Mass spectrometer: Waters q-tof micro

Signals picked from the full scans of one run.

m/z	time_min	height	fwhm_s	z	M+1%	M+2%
849.708	7.05	1.6e3	1	-	-	-
848.693	7.05	2.9e3	3	-	-	-
734.577	7.05	2.6e3	5	-	-	-
887.655	7.05	1.7e3	2	-	-	-
850.700	7.05	1.5e3	3	-	-	-
886.675	7.05	1.5e3	6	-	-	-
911.625	7.05	1.4e3	1	-	-	-
769.631	7.06	7.1e3	5	1	51	13
886.650	7.06	1.5e3	2	-	-	-
765.677	7.06	7.3e3	2	-	-	-
786.609	7.06	5.7e3	5	1	42	17
636.669	7.06	2.4e3	2	-	-	-
792.701	7.06	2.6e3	5	-	-	-
718.597	7.06	1.4e3	4	-	-	-
906.848	7.07	5.6e3	3	1	74	20
733.574	7.07	4.9e3	4	-	-	-
779.689	7.07	4.2e3	3	1	52	-
712.646	7.07	7.0e3	4	-	-	-
578.588	7.07	2.9e3	3	1	47	-
600.570	7.07	2.3e3	3	1	47	-
718.605	7.07	1.9e3	4	-	-	-
766.688	7.07	6.2e3	3	1	35	-
102.128	7.07	3.0e3	43	-	-	-
793.709	7.07	1.3e3	4	1	77	-
1056.838	7.09	9.7e3	3	1	75	24
713.649	7.09	3.4e3	3	-	-	-
811.626	7.09	2.4e3	5	-	-	-
790.691	7.09	3.0e3	9	1	54	-
795.650	7.09	2.1e3	7	1	61	-
740.660	7.10	2.0e3	1	-	-	-
795.642	7.10	1.7e3	3	1	73	-
967.821	7.10	3.1e3	3	1	79	-
811.620	7.10	2.5e3	8	-	-	-
880.718	7.11	1.6e3	4	-	-	-
385.367	7.11	1.4e3	1	-	-	-
858.694	7.11	3.9e3	1	1	51	-
941.797	7.11	3.5e3	1	1	58	11
167.071	7.11	2.2e3	3	-	-	-
878.734	7.12	7.9e3	2	1	52	55
877.722	7.12	3.3e3	3	-	-	-
886.684	7.12	1.8e3	2	-	-	-
832.713	7.12	1.8e3	3	-	-	-
833.684	7.12	8.4e3	2	1	61	22
914.759	7.12	5.4e3	3	1	52	-
891.735	7.12	3.8e3	2	1	70	33
858.688	7.12	3.4e3	3	-	-	-
888.734	7.12	1.4e3	2	-	-	-
915.755	7.13	3.0e3	3	-	-	-
1114.855	7.13	1.5e3	1	1	93	49
968.825	7.13	1.3e3	2	-	-	-
901.656	7.13	2.4e3	2	-	-	-
186.222	7.13	1.5e3	17	-	-	-
940.774	7.13	5.0e3	3	1	84	34
878.763	7.13	1.8e3	1	-	-	-
952.781	7.13	1.7e3	1	-	-	-
1080.842	7.13	1.4e3	2	1	51	-
790.679	7.14	1.6e3	2	-	-	-
1028.801	7.14	4.0e3	2	1	69	-
966.790	7.14	2.0e3	4	1	98	-
770.631	7.14	1.3e3	2	-	-	-
288.923	7.14	1.3e3	5	-	-	-
660.665	7.14	6.9e3	2	-	-	-
678.676	7.14	5.3e3	2	1	38	-
716.632	7.15	3.4e3	3	1	53	-
736.731	7.15	2.2e3	2	1	44	-
837.639	7.15	1.5e3	5	-	-	-
700.658	7.15	7.9e3	2	1	55	-
992.799	7.15	1.8e3	3	1	48	-
791.694	7.15	1.4e3	6	-	-	-
661.670	7.15	3.0e3	3	-	-	-
717.628	7.15	1.4e3	3	-	-	-
722.510	7.16	1.8e3	12	-	-	-
817.711	7.16	1.3e3	2	-	-	-
995.352	7.16	1.8e3	2	-	-	-
840.712	7.16	1.6e3	3	1	60	-
994.332	7.17	2.7e3	2	1	99	94
449.269	7.17	1.3e3	2	-	-	-
1018.826	7.18	1.3e3	2	-	-	-
888.739	7.18	3.6e3	3	1	56	-
886.764	7.19	2.2e3	3	1	59	-
889.728	7.19	1.6e3	2	-	-	-
858.738	7.19	1.3e3	1	-	-	-
186.222	7.20	1.4e3	4	-	-	-
843.713	7.20	1.3e3	3	-	-	-
915.746	7.20	1.3e3	2	-	-	-
978.786	7.21	1.9e3	3	1	49	-
884.729	7.21	1.9e3	3	-	-	-
842.713	7.21	1.8e3	3	1	67	-
778.689	7.21	2.8e3	5	-	-	-
191.180	7.21	2.0e3	3	-	-	-
251.127	7.21	1.9e3	2	-	-	-
121.102	7.21	1.3e3	3	-	-	-
575.505	7.22	4.1e3	5	-	-	-
866.696	7.22	3.2e3	3	-	-	-
369.351	7.22	2.7e3	3	-	-	-
547.471	7.22	2.6e3	5	-	-	-
399.253	7.22	2.2e3	3	-	-	-
237.112	7.22	4.8e3	2	1	16	-
713.551	7.22	2.8e3	2	1	43	24
149.133	7.22	2.7e3	4	1	16	-
109.101	7.22	2.1e3	2	-	-	-
331.191	7.22	1.9e3	2	-	-	-
925.616	7.22	1.7e3	2	1	51	60
259.243	7.22	1.7e3	2	1	26	-
892.749	7.22	1.7e3	8	-	-	-
189.163	7.22	1.6e3	4	-	-	-
231.209	7.22	1.6e3	2	-	-	-
1116.853	7.22	1.4e3	2	-	-	-
373.237	7.22	1.4e3	2	-	-	-
918.753	7.22	1.4e3	3	1	82	29
1116.874	7.23	2.9e3	2	1	61	35
936.780	7.23	2.9e3	3	1	85	-
781.612	7.23	2.6e3	2	1	49	-
217.195	7.23	2.2e3	4	-	-	-
263.127	7.23	2.2e3	3	-	-	-
327.304	7.23	2.0e3	2	-	-	-
846.692	7.23	1.8e3	2	-	-	-
603.440	7.23	1.8e3	3	1	55	-
509.361	7.23	1.8e3	2	-	-	-
577.426	7.23	1.6e3	2	1	59	-
245.227	7.23	1.5e3	3	-	-	-
739.563	7.23	1.5e3	2	-	-	-
779.694	7.23	1.5e3	3	-	-	-
467.310	7.23	1.4e3	4	1	50	-
271.242	7.23	1.4e3	2	-	-	-
1030.815	7.23	2.8e3	5	1	75	-
177.164	7.23	2.7e3	4	-	-	-
667.615	7.23	1.8e3	2	1	65	-
123.117	7.23	1.6e3	4	-	-	-
573.485	7.23	1.4e3	3	1	40	-
523.376	7.23	1.4e3	2	-	-	-
726.662	7.23	5.0e3	3	1	48	11
203.179	7.23	2.7e3	4	-	-	-
645.487	7.23	2.4e3	2	1	41	-
163.148	7.23	2.2e3	3	-	-	-
731.612	7.23	2.1e3	2	1	48	-
135.117	7.23	1.9e3	4	-	-	-
231.212	7.23	1.6e3	1	-	-	-
752.675	7.24	2.9e3	3	1	56	30
918.769	7.24	1.6e3	1	-	-	-
860.743	7.24	1.6e3	3	1	60	-
816.706	7.24	3.0e3	3	1	59	-
384.362	7.24	2.5e3	14	-	-	-
576.511	7.24	1.5e3	3	-	-	-
1030.823	7.25	3.4e3	4	-	-	-
338.342	7.25	3.3e3	37	-	-	-
385.351	7.25	1.9e3	2	-	-	-
1156.004	7.26	6.9e3	3	1	93	39
584.539	7.26	3.0e3	2	-	-	-
1056.837	7.26	2.8e3	3	1	76	-
1151.053	7.26	2.5e3	2	1	92	-
285.257	7.26	2.0e3	4	-	-	-
590.497	7.26	1.4e3	2	-	-	-
1004.805	7.27	7.9e3	3	1	79	-
680.693	7.27	6.3e3	3	1	48	-
664.458	7.27	3.6e3	6	-	-	-
161.133	7.27	2.9e3	3	-	-	-
147.117	7.27	2.0e3	3	-	-	-
257.226	7.27	1.8e3	3	-	-	-
175.145	7.27	1.4e3	1	-	-	-
702.674	7.27	3.3e3	3	-	-	-
790.694	7.27	1.7e3	3	1	47	-
1090.860	7.27	2.7e3	3	1	79	-
951.758	7.28	2.8e3	2	1	28	-
868.722	7.28	1.5e3	3	-	-	-
891.781	7.28	1.4e3	1	-	-	-
873.686	7.29	3.8e3	3	1	50	-
836.703	7.29	1.8e3	1	-	-	-
976.769	7.29	4.0e3	3	1	67	-
890.744	7.29	3.5e3	3	-	-	-
983.549	7.29	1.4e3	3	-	-	-
868.740	7.29	4.3e3	5	1	70	-
950.756	7.29	4.1e3	3	-	-	-
847.680	7.29	2.3e3	4	1	64	-
1002.774	7.29	1.7e3	3	-	-	-
944.768	7.29	1.4e3	6	-	-	-
891.755	7.30	3.3e3	3	-	-	-
881.738	7.30	1.9e3	1	-	-	-
983.813	7.30	1.6e3	3	-	-	-
1002.793	7.30	1.5e3	3	-	-	-
842.723	7.30	3.6e3	4	1	74	27
863.660	7.30	2.6e3	4	-	-	-
1028.798	7.30	1.7e3	2	-	-	-
883.749	7.30	1.4e3	3	-	-	-
985.551	7.30	1.3e3	3	-	-	-
724.684	7.31	3.6e3	2	1	37	-
722.508	7.31	1.5e3	6	1	57	-
755.656	7.31	1.5e3	4	-	-	-
755.648	7.32	1.3e3	2	-	-	-
745.614	7.32	2.4e3	3	1	51	-
750.699	7.32	1.7e3	2	-	-	-
857.738	7.32	1.6e3	2	-	-	-
880.736	7.32	1.3e3	2	-	-	-
729.636	7.32	2.8e3	2	1	63	-
816.707	7.32	2.4e3	4	1	70	-
837.637	7.32	1.9e3	1	1	50	-
1054.817	7.32	1.5e3	4	-	-	-
978.790	7.33	2.5e3	3	1	58	-
821.655	7.33	1.3e3	4	-	-	-
186.226	7.33	1.5e3	1	-	-	-
889.670	7.34	2.0e3	7	1	70	-
916.695	7.34	1.4e3	1	-	-	-
1058.853	7.34	7.9e3	6	1	78	27
924.745	7.34	3.1e3	2	1	79	-
951.755	7.35	2.0e3	3	-	-	-
956.787	7.35	1.8e3	2	-	-	-
941.701	7.35	1.4e3	5	-	-	-
661.607	7.35	1.4e3	2	1	42	-
916.679	7.36	1.5e3	3	-	-	-
722.517	7.36	1.3e3	2	-	-	-
698.668	7.36	1.4e3	1	-	-	-
724.677	7.37	2.2e3	2	-	-	-
719.593	7.37	1.6e3	2	1	44	-
834.718	7.37	3.8e3	2	1	39	-
799.662	7.37	1.9e3	2	-	-	-
703.620	7.37	1.8e3	3	-	-	-
862.699	7.37	1.7e3	3	-	-	-
813.638	7.38	1.0e4	5	1	53	-
873.720	7.38	1.6e3	2	-	-	-
934.874	7.38	4.1e3	2	1	62	29
863.706	7.38	1.5e3	3	-	-	-
367.333	7.38	2.0e3	2	1	29	-
976.755	7.38	1.4e3	2	1	61	-
797.664	7.39	9.0e3	5	1	54	19
833.728	7.39	6.2e3	5	1	57	-
828.745	7.39	1.3e3	2	1	59	57
820.733	7.39	4.7e3	7	1	41	20
1134.883	7.39	3.7e3	2	1	88	31
991.720	7.39	2.1e3	3	1	85	39
900.705	7.39	1.8e3	4	-	-	-
1059.857	7.39	3.7e3	2	1	41	-
794.718	7.40	7.3e3	4	1	42	14
975.742	7.40	1.8e3	3	1	81	47
849.682	7.40	1.6e3	1	-	-	-
875.701	7.40	1.4e3	2	-	-	-
807.719	7.40	5.7e3	4	1	61	20
1084.866	7.40	3.6e3	5	1	76	24
970.785	7.40	3.1e3	3	1	61	-
821.737	7.40	2.0e3	5	1	45	-
745.630	7.40	5.5e3	3	1	56	15
965.693	7.40	1.3e3	3	-	-	-
840.659	7.41	3.2e3	8	1	50	-
769.717	7.41	2.0e3	2	-	-	-
966.700	7.41	1.6e3	2	-	-	-
946.780	7.41	1.5e3	2	-	-	-
761.606	7.41	6.8e3	3	1	53	16
1068.353	7.41	2.8e3	2	-	-	-
781.700	7.41	2.3e3	3	1	53	19
1110.882	7.41	1.8e3	3	1	74	-
972.797	7.41	1.5e3	2	-	-	-
1071.345	7.41	1.3e3	3	1	46	-
929.769	7.42	2.6e3	2	-	-	-
995.842	7.42	1.7e3	1	-	-	-
1069.341	7.42	1.7e3	3	-	-	-
839.653	7.43	5.8e3	8	-	-	-
823.680	7.43	5.1e3	9	1	66	-
996.847	7.43	1.4e3	3	-	-	-
969.821	7.44	9.9e3	3	1	50	-
859.746	7.44	3.8e3	6	1	54	30
854.756	7.44	1.9e3	2	-	-	-
575.504	7.44	1.0e4	6	-	-	-
994.820	7.44	2.6e3	3	-	-	-
631.470	7.44	1.9e3	7	1	39	-
942.790	7.44	1.1e4	3	1	68	-
798.652	7.44	1.7e3	3	-	-	-
968.806	7.45	8.8e3	3	-	-	-
847.756	7.45	1.9e3	4	-	-	-
1020.835	7.45	1.8e3	3	1	87	-
892.700	7.45	1.5e3	2	-	-	-
1056.834	7.46	3.9e3	3	1	86	25
790.550	7.46	1.5e3	5	-	-	-
840.652	7.46	2.2e3	2	-	-	-
1118.880	7.46	1.8e3	2	1	98	-
876.709	7.46	1.6e3	2	-	-	-
949.800	7.46	1.3e3	4	-	-	-
576.506	7.47	4.9e3	6	1	27	-
961.802	7.47	4.3e3	4	1	71	29
1056.848	7.47	2.2e3	1	-	-	-
920.771	7.47	1.0e4	6	1	76	-
844.740	7.47	9.0e3	11	1	68	48
941.701	7.47	6.5e3	6	1	67	-
821.746	7.47	1.6e3	3	-	-	-
760.584	7.47	1.4e3	8	-	-	-
865.670	7.47	5.0e3	9	1	59	-
925.729	7.47	4.8e3	7	1	68	-
935.783	7.48	4.5e3	2	1	61	-
547.470	7.48	1.5e3	4	-	-	-
873.758	7.48	1.4e3	3	-	-	-
549.483	7.48	1.4e3	2	-	-	-
915.685	7.48	7.3e3	3	1	63	58
885.766	7.48	3.1e3	7	-	-	-
860.755	7.48	1.8e3	4	-	-	-
601.518	7.48	3.3e3	3	1	41	-
899.712	7.49	5.2e3	3	1	64	-
889.668	7.49	2.3e3	2	1	59	-
943.708	7.49	2.2e3	3	-	-	-
797.668	7.49	2.1e3	3	-	-	-
326.378	7.49	1.4e3	7	-	-	-
549.491	7.49	1.3e3	4	-	-	-
868.739	7.49	4.1e3	3	1	66	-
892.679	7.49	2.4e3	2	1	60	-
793.710	7.49	2.2e3	2	-	-	-
722.509	7.49	1.7e3	11	-	-	-
873.689	7.49	1.6e3	3	1	74	-
940.807	7.49	1.3e3	3	-	-	-
916.777	7.49	3.0e3	3	-	-	-
937.793	7.49	2.6e3	3	-	-	-
909.771	7.49	1.7e3	4	-	-	-
790.561	7.49	1.3e3	5	1	50	-
911.779	7.50	3.4e3	6	1	68	-
914.794	7.50	2.9e3	4	1	75	-
987.820	7.50	1.8e3	3	-	-	-
974.812	7.50	1.8e3	5	-	-	-
972.801	7.51	2.7e3	6	-	-	-
918.702	7.51	2.3e3	4	-	-	-
872.764	7.51	3.3e3	9	-	-	-
892.689	7.51	3.0e3	6	-	-	-
813.641	7.51	1.7e3	1	-	-	-
987.810	7.51	2.4e3	3	-	-	-
994.733	7.51	1.4e3	3	-	-	-
967.715	7.52	4.2e3	4	1	73	33
708.509	7.52	2.1e3	12	-	-	-
963.809	7.52	1.5e3	4	-	-	-
946.786	7.52	7.5e3	5	1	68	-
891.683	7.52	4.3e3	7	-	-	-
951.743	7.52	3.9e3	4	-	-	-
901.725	7.52	3.1e3	9	1	73	-
819.737	7.52	2.4e3	2	-	-	-
988.817	7.52	1.7e3	4	1	41	-
872.780	7.52	1.6e3	2	-	-	-
915.811	7.52	1.4e3	1	-	-	-
875.710	7.53	4.6e3	6	1	60	25
872.751	7.53	2.1e3	2	-	-	-
937.790	7.53	1.9e3	3	-	-	-
886.765	7.53	1.8e3	4	-	-	-
847.713	7.53	1.5e3	1	1	45	-
186.222	7.53	1.4e3	5	-	-	-
952.745	7.53	2.4e3	4	-	-	-
827.652	7.53	1.4e3	4	1	56	-
914.779	7.53	1.3e3	2	-	-	-
807.727	7.53	2.7e3	5	1	64	-
576.507	7.53	2.2e3	2	-	-	-
873.767	7.53	1.9e3	4	1	56	-
792.710	7.53	1.8e3	2	-	-	-
937.802	7.53	1.7e3	4	-	-	-
90.976	7.53	1.3e3	8	-	-	-
846.722	7.54	3.5e3	1	-	-	-
1058.851	7.54	3.4e3	4	1	67	24
949.793	7.54	1.4e3	6	-	-	-
693.556	7.54	1.4e3	3	1	40	-
801.634	7.54	1.3e3	3	-	-	-
849.695	7.54	4.9e3	11	1	58	-
785.665	7.54	3.4e3	2	-	-	-
1059.845	7.54	2.0e3	3	-	-	-
848.749	7.54	1.5e3	2	-	-	-
709.532	7.54	1.8e3	2	1	31	-
806.724	7.55	4.7e3	5	-	-	-
811.675	7.55	2.4e3	2	1	62	-
834.742	7.55	1.4e3	3	-	-	-
780.705	7.55	5.6e3	4	1	44	-
785.658	7.55	3.3e3	3	1	46	-
949.807	7.55	1.4e3	2	-	-	-
781.703	7.56	2.9e3	2	-	-	-
888.776	7.56	2.5e3	2	1	48	-
591.506	7.56	1.9e3	2	-	-	-
338.343	7.56	3.8e3	4	-	-	-
722.513	7.56	1.5e3	2	-	-	-
927.745	7.56	2.7e3	2	1	59	-
985.828	7.56	1.9e3	3	-	-	-
1032.838	7.57	6.0e3	2	1	71	-
759.645	7.57	1.3e3	2	-	-	-
754.690	7.57	2.9e3	3	-	-	-
1034.853	7.57	8.9e3	2	1	60	23
383.350	7.57	3.1e3	2	-	-	-
924.793	7.57	2.3e3	6	1	50	-
698.667	7.57	1.9e3	2	-	-	-
1004.801	7.57	1.8e3	2	1	72	-
849.711	7.58	2.6e3	1	-	-	-
384.360	7.58	1.6e3	3	-	-	-
698.657	7.58	1.5e3	2	-	-	-
149.024	7.58	5.4e3	80	-	-	-
832.736	7.58	2.9e3	5	-	-	-
978.786	7.58	2.8e3	3	-	-	-
1060.865	7.58	1.4e3	2	-	-	-
665.460	7.59	1.6e3	3	-	-	-
979.788	7.59	1.3e3	2	-	-	-
372.363	7.61	4.5e3	3	-	-	-
301.289	7.61	2.4e3	4	-	-	-
902.731	7.61	1.7e3	3	1	50	-
179.180	7.61	6.2e3	3	1	13	-
177.164	7.61	3.9e3	4	1	14	-
260.246	7.61	3.7e3	3	-	-	-
137.133	7.61	3.4e3	3	-	-	-
176.152	7.61	3.2e3	3	-	-	-
607.485	7.61	3.0e3	4	1	49	-
190.168	7.61	2.9e3	3	-	-	-
191.179	7.61	2.8e3	3	-	-	-
737.694	7.61	2.4e3	3	1	57	-
231.211	7.61	2.0e3	3	-	-	-
470.437	7.61	1.3e3	3	-	-	-
